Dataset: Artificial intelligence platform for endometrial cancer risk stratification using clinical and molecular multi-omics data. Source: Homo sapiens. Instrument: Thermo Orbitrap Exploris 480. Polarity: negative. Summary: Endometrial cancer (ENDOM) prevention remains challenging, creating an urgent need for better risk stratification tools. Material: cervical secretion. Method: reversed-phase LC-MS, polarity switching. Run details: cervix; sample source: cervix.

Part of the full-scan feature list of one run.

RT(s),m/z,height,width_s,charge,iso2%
498,476.278,2.1e7,4,1,4
498,504.273,9.8e6,3,1,-
500,83.025,6.9e6,16,-,-
500,353.212,3.5e6,3,1,-
500,500.468,3.2e6,5,1,-
500,115.076,4.2e6,9,-,-
502,293.179,4.8e6,5,1,-
504,554.346,8.0e6,4,1,-
504,866.590,3.1e6,30,-,-
506,100.934,2.3e7,16,-,-
506,146.966,1.3e7,6,-,-
506,115.921,1.2e7,19,-,-
507,116.928,7.5e6,5,-,-
507,840.575,5.8e6,53,1,-
507,297.186,3.0e6,3,1,-
508,301.166,4.1e7,3,1,6
508,345.243,3.8e7,3,1,3
508,299.201,5.9e6,3,1,-
508,361.187,3.6e6,3,1,-
508,134.895,3.2e6,21,-,-
508,213.186,5.1e6,7,1,-
509,299.259,1.3e7,4,1,-
510,281.173,6.5e6,3,1,-
510,199.170,4.1e8,3,1,1
510,694.502,8.6e6,3,1,7
510,121.029,3.3e6,15,-,-
511,554.346,5.3e7,4,1,5
511,480.309,5.2e7,4,1,5
511,146.966,8.0e6,3,-,-
511,557.320,7.7e6,4,1,6
511,540.330,4.8e6,5,1,-
512,115.921,1.4e7,4,-,-
513,768.553,6.2e6,24,-,-
514,297.243,5.9e6,21,-,-
514,842.590,1.5e7,22,1,15
514,115.076,6.1e6,3,-,-
515,100.933,2.6e7,9,-,-
515,381.194,1.2e7,3,1,8
515,223.028,9.7e6,3,-,-
515,83.025,7.9e6,10,-,-
